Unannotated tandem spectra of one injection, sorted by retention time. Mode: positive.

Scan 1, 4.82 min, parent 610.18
+, <8%: 131.071, 221.084, 300.062, 357.069, 418.994
++, 8-33%: 134.090, 177.112, 239.095, 285.009, 286.010, 299.062, 355.070, 356.070
+++, >33%: 133.086

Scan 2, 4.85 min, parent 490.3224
+, <8%: 73.065, 90.064, 104.080, 177.113
++, 8-33%: 87.045, 113.060, 147.102
+++, >33%: 59.050, 89.060, 103.076, 133.086

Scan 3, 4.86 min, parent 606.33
+, <8%: 131.070, 157.049, 173.060, 175.061, 175.076, 175.096, 176.055, 195.123
++, 8-33%: 129.055, 177.112
+++, >33%: 133.086

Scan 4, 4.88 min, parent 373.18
+, <8%: 129.055, 167.056, 356.070, 357.068
++, 8-33%: 89.060, 133.086, 268.978, 286.010, 287.007, 299.061, 355.070
+++, >33%: 91.058, 285.010, 373.183

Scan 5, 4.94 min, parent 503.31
+, <8%: 114.091, 132.102, 134.089, 175.076, 177.112, 290.196, 334.222
++, 8-33%: 131.070, 176.128, 220.155, 264.180
+++, >33%: 113.060, 114.063, 133.086

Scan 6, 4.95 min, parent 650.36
+, <8%: 151.096, 221.137, 239.149, 261.133, 289.125
++, 8-33%: 175.060, 175.074, 175.097, 195.123, 201.076, 217.107, 245.102
+++, >33%: 157.049, 177.112

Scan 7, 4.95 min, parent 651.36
+, <8%: 191.091, 196.126, 239.149, 261.133
++, 8-33%: 151.097, 175.060, 175.075, 175.096, 195.122, 201.075, 221.138, 245.102
+++, >33%: 157.049, 177.112

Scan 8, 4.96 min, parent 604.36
+, <8%: 147.102, 156.074, 217.086, 219.102
++, 8-33%: 127.075, 129.055, 131.070, 153.091, 173.060, 173.081, 175.075, 177.112
+++, >33%: 133.086, 155.070

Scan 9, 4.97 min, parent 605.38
+, <8%: 134.089, 156.074, 195.123
++, 8-33%: 127.075, 129.055, 131.070, 173.060, 173.081, 175.075, 177.112, 219.102
+++, >33%: 133.086, 155.070, 176.055

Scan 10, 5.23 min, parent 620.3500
+, <8%: 131.070
++, 8-33%: 177.113
+++, >33%: 133.086, 147.102

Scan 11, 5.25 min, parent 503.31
+, <8%: 115.075, 134.089, 139.075, 177.112
++, 8-33%: 147.101, 159.065
+++, >33%: 113.060, 114.063, 133.086

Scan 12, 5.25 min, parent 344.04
+, <8%: 176.989, 251.000
++, 8-33%: 89.060, 133.086
+++, >33%: 98.985, 174.992

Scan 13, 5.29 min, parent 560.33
+, <8%: 130.058, 134.089, 154.095, 173.081
++, 8-33%: 131.070, 171.065, 177.112, 217.086, 219.101
+++, >33%: 129.055, 133.086, 153.091, 173.060, 175.076

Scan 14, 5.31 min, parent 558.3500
+, <8%: 131.070, 134.089, 154.095, 175.096, 176.128, 197.081, 461.236
++, 8-33%: 171.065, 177.112, 217.087
+++, >33%: 129.055, 133.086, 153.091, 173.060

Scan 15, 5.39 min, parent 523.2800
++, 8-33%: 197.081, 197.117, 199.097, 239.127, 241.144, 242.110, 243.123, 299.061, 301.059, 521.232
+++, >33%: 113.060, 133.086, 225.112, 241.107

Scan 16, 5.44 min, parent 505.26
+, <8%: 113.060, 114.063, 131.070, 134.090, 163.075, 167.056, 167.070, 177.112, 225.112, 299.061, 418.995, 503.247
++, 8-33%: 133.086
+++, >33%: 505.262

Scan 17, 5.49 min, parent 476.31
+, <8%: 105.034, 131.070, 134.089, 177.091, 219.101, 225.043, 239.096, 299.062
++, 8-33%: 113.060, 175.075, 177.113, 195.102, 239.129
+++, >33%: 133.086

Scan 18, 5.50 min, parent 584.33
+, <8%: 195.102
++, 8-33%: 133.086, 153.091, 177.112, 179.107, 197.081, 197.117, 199.097, 239.128, 242.110, 243.087
+++, >33%: 241.107, 241.143, 243.123

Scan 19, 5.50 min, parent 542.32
+, <8%: 139.075, 153.091, 157.086, 177.112, 197.117, 241.107, 241.143, 244.126
++, 8-33%: 133.086, 199.097, 243.123
+++, >33%: 113.060

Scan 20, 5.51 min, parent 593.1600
++, 8-33%: 167.056, 173.045, 205.071, 268.978, 286.010, 287.007, 356.071, 418.995, 591.300
+++, >33%: 133.086, 239.095, 285.010, 299.062, 355.070

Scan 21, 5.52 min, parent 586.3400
++, 8-33%: 139.075, 153.091, 157.086, 177.112, 197.081, 197.117, 199.097, 242.110, 243.088, 244.127
+++, >33%: 133.086, 241.107, 241.144, 243.123

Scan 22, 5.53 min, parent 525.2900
+, <8%: 139.076, 153.091, 177.112, 197.117, 225.112, 241.107, 241.143, 244.126, 525.289
++, 8-33%: 133.086, 199.097, 243.123
+++, >33%: 113.060

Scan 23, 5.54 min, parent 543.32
+, <8%: 114.063, 139.075, 157.086, 177.112, 244.126
++, 8-33%: 133.086, 199.097
+++, >33%: 113.060, 243.123

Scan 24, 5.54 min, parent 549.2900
+, <8%: 114.063, 134.089, 153.091, 177.112, 225.112, 239.095
++, 8-33%: 133.086, 547.273
+++, >33%: 549.288

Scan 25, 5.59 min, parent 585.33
+, <8%: 123.081, 151.075, 153.091, 177.112, 179.107, 244.126
++, 8-33%: 133.086, 197.081, 197.117, 199.097, 241.143, 242.110
+++, >33%: 241.107, 243.123

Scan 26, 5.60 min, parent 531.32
+, <8%: 114.063, 125.060, 131.071, 134.089, 143.070, 145.086, 225.043, 239.095, 529.269
++, 8-33%: 169.086, 177.112
+++, >33%: 113.060, 133.086

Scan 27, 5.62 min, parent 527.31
+, <8%: 114.063, 139.075, 157.086, 199.097, 244.126, 525.287
++, 8-33%: 133.086, 243.123
+++, >33%: 113.060

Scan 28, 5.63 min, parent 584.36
+, <8%: 177.112, 195.102, 242.146
++, 8-33%: 153.091, 179.107, 197.081, 197.117, 199.097, 239.128, 242.110
+++, >33%: 133.086, 241.107, 241.144, 243.123

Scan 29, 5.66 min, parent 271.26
+, <8%: 57.071, 71.086, 85.102, 103.076, 271.263
++, 8-33%: 153.091, 191.143, 210.157, 237.148, 256.162
+++, >33%: 209.154, 255.159

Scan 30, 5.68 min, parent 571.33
+, <8%: 131.070, 134.089, 153.091, 157.086, 171.102, 185.081
++, 8-33%: 139.075, 145.086, 177.112, 199.096, 244.126, 569.313
+++, >33%: 133.086, 243.123

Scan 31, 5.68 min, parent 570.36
+, <8%: 125.096, 131.070, 134.089, 153.091, 157.086, 171.101
++, 8-33%: 139.075, 145.086, 177.112, 199.096, 225.112, 244.126
+++, >33%: 133.086, 243.123

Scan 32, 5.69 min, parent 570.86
+, <8%: 125.096, 131.070, 134.089, 153.091, 157.086
++, 8-33%: 139.076, 145.086, 177.112, 199.097, 225.112, 244.126, 569.315
+++, >33%: 133.086, 243.123

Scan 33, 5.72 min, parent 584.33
+, <8%: 125.096, 153.091, 171.101, 177.112, 197.081, 239.128
++, 8-33%: 133.086, 197.117, 199.096, 241.107, 241.144
+++, >33%: 243.123

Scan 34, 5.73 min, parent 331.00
+, <8%: 174.992, 176.989
+++, >33%: 98.985, 329.157

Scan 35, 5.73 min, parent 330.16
+, <8%: 174.992, 176.989
++, 8-33%: 330.160
+++, >33%: 98.985

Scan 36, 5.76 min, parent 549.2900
+, <8%: 114.063, 131.071, 134.089, 139.075, 163.075, 167.070, 177.112, 181.122, 225.112, 239.095, 295.118, 547.274
++, 8-33%: 133.086
+++, >33%: 549.288

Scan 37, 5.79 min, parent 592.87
++, 8-33%: 134.089, 145.086, 167.056, 177.112, 239.095, 268.978, 286.009, 299.062, 355.070, 356.070, 418.996
+++, >33%: 133.086, 285.010, 591.299

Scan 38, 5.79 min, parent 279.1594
+, <8%: 81.001, 90.948, 109.032, 114.063, 180.003
++, 8-33%: 57.071, 118.943, 136.953, 150.027, 160.990, 277.141
+++, >33%: 113.060, 149.023, 179.000

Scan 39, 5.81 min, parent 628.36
+, <8%: 171.102, 177.112, 179.107, 195.101
++, 8-33%: 133.086, 153.091, 197.081, 197.117, 199.097, 239.128, 241.144, 242.111
+++, >33%: 241.107, 243.123

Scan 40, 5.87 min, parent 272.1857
+, <8%: 57.071, 71.086, 109.102, 123.117, 163.148, 167.107, 219.138, 256.162
++, 8-33%: 153.091, 191.143, 210.157, 237.148
+++, >33%: 209.154, 255.159

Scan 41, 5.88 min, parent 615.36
+, <8%: 157.086, 167.070, 171.102, 183.065, 200.100, 225.112, 613.341
++, 8-33%: 139.075, 153.091, 177.112, 199.096, 244.126
+++, >33%: 133.086, 243.123

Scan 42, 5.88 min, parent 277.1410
+, <8%: 81.001, 109.032, 177.005
++, 8-33%: 57.071, 277.141
+++, >33%: 149.023

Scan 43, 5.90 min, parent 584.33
++, 8-33%: 123.081, 153.091, 179.107, 195.102, 197.081, 199.097, 242.110, 242.146
+++, >33%: 133.086, 197.117, 239.128, 241.107, 241.143, 243.123

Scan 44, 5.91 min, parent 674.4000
+, <8%: 157.086, 173.060, 177.112, 179.107, 197.081, 200.100
++, 8-33%: 153.091, 197.117, 199.097, 241.144, 242.110, 244.126
+++, >33%: 241.107, 243.123

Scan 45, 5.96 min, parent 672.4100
+, <8%: 153.091, 171.102, 177.112, 179.107, 197.081, 239.128, 242.111
++, 8-33%: 197.117, 199.097, 241.107, 241.144
+++, >33%: 243.123

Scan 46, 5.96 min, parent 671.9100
+, <8%: 145.086, 151.112, 153.091, 171.102, 179.107, 242.110
++, 8-33%: 177.112, 197.081, 197.117, 199.096, 239.128, 241.143
+++, >33%: 241.107, 243.123

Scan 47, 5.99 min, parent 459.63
+, <8%: 101.060, 102.068, 115.065, 115.075, 124.081, 134.090, 145.086, 177.112, 359.028
+++, >33%: 113.060, 114.063, 133.086

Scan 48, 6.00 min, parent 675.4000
+, <8%: 153.091, 157.086, 171.102, 177.112, 200.100, 241.107, 287.150
++, 8-33%: 199.096, 244.126
+++, >33%: 243.123

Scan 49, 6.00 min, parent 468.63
+, <8%: 109.065, 115.039, 131.071
++, 8-33%: 113.060, 177.112
+++, >33%: 133.086, 153.091

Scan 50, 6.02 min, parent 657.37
+, <8%: 153.091, 171.102, 177.112, 183.065, 197.117, 242.110, 655.328, 657.362
++, 8-33%: 199.097, 225.112, 241.107, 241.144, 244.126
+++, >33%: 243.123

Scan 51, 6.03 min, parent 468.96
+, <8%: 109.065, 115.039, 131.071, 134.089, 154.094
++, 8-33%: 113.060, 177.112
+++, >33%: 133.086, 153.091

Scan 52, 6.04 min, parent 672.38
+, <8%: 151.076, 153.091, 171.102, 177.112, 179.107, 239.128
++, 8-33%: 197.081, 197.117, 241.143, 242.110
+++, >33%: 199.097, 241.107, 243.123

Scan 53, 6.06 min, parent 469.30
+, <8%: 109.065, 113.060, 131.070, 134.089, 154.094
++, 8-33%: 177.112
+++, >33%: 133.086, 153.091

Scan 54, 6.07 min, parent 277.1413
+, <8%: 81.001, 109.032, 177.005
++, 8-33%: 57.071, 277.141
+++, >33%: 149.023

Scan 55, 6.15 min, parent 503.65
+, <8%: 115.065, 115.075, 134.089, 145.086
++, 8-33%: 177.113
+++, >33%: 113.060, 114.063, 133.086

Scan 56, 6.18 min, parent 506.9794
+, <8%: 113.060, 124.081, 131.070, 134.089, 145.086, 225.112
++, 8-33%: 177.112
+++, >33%: 133.086, 505.262

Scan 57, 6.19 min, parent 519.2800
+, <8%: 113.060, 149.045, 219.102, 239.095, 301.059
++, 8-33%: 167.056, 175.075, 177.112, 239.127, 300.062, 344.976
+++, >33%: 133.086, 299.062, 519.278

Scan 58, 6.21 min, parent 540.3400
++, 8-33%: 151.112, 177.112, 179.107, 195.102, 198.121, 240.131, 242.147, 301.059
+++, >33%: 113.060, 133.086, 153.091, 197.117, 239.128, 241.143

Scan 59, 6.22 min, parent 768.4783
+, <8%: 117.091, 134.089
++, 8-33%: 113.060, 131.070, 145.086, 177.112
+++, >33%: 133.086

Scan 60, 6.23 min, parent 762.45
+, <8%: 171.102, 197.081, 197.117, 200.100, 225.112, 242.110, 287.150, 732.342
++, 8-33%: 177.112, 199.097, 241.143, 244.126
+++, >33%: 241.107, 243.123

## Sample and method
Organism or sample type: Theonella swinhoei
Acquired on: Q Exactive
Preparation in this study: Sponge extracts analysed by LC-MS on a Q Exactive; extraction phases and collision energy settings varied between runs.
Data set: Theonella swinhoei (white chemotype)
